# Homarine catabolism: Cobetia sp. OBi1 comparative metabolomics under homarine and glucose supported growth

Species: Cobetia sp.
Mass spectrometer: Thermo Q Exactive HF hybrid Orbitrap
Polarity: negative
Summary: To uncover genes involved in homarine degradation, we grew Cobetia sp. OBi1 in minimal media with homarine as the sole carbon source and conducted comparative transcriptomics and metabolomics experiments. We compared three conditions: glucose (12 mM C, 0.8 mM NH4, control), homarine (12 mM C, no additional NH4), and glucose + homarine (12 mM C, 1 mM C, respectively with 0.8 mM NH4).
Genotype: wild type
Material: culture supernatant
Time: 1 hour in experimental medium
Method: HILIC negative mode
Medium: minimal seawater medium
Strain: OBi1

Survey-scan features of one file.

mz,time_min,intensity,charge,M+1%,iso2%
119.024,9.86,1.3e5,-,-,-
146.035,9.86,1.3e5,-,-,-
119.061,9.86,1.2e5,-,-,-
135.056,9.86,1.1e5,-,-,-
332.885,9.86,1.1e5,-,-,-
108.039,9.86,9.5e4,-,-,-
196.063,9.86,8.5e4,-,-,-
158.072,9.86,8.4e4,-,-,-
191.094,9.86,7.0e4,-,-,-
283.630,9.86,6.9e4,-,-,-
391.909,9.86,6.3e4,-,-,-
124.011,9.86,5.1e4,-,-,-
138.019,9.88,1.9e5,-,-,-
159.011,9.88,6.7e4,-,-,-
203.093,9.89,1.2e5,-,-,-
217.035,9.89,1.1e5,-,-,-
239.141,9.89,8.6e4,-,-,-
248.080,9.91,1.3e5,-,-,-
207.992,9.91,1.2e5,-,-,-
159.067,9.92,3.7e5,-,-,-
124.051,9.92,3.7e5,-,-,-
111.055,9.92,3.4e5,-,-,-
66.009,9.92,3.4e5,-,-,-
122.035,9.92,3.2e5,-,-,-
95.024,9.92,2.7e5,-,-,-
108.019,9.92,2.7e5,-,-,-
177.078,9.92,2.6e5,-,-,-
107.024,9.92,2.3e5,-,-,-
162.067,9.92,2.2e5,-,-,-
172.062,9.92,2.0e5,-,-,-
76.987,9.92,1.7e5,-,-,-
121.040,9.92,1.7e5,-,-,-
152.046,9.92,1.6e5,-,-,-
134.072,9.92,1.6e5,-,-,-
190.073,9.92,1.5e5,-,-,-
165.078,9.92,1.5e5,-,-,-
116.025,9.92,1.5e5,-,-,-
161.083,9.92,1.4e5,-,-,-
225.089,9.92,1.4e5,-,-,-
140.046,9.92,1.4e5,-,-,-
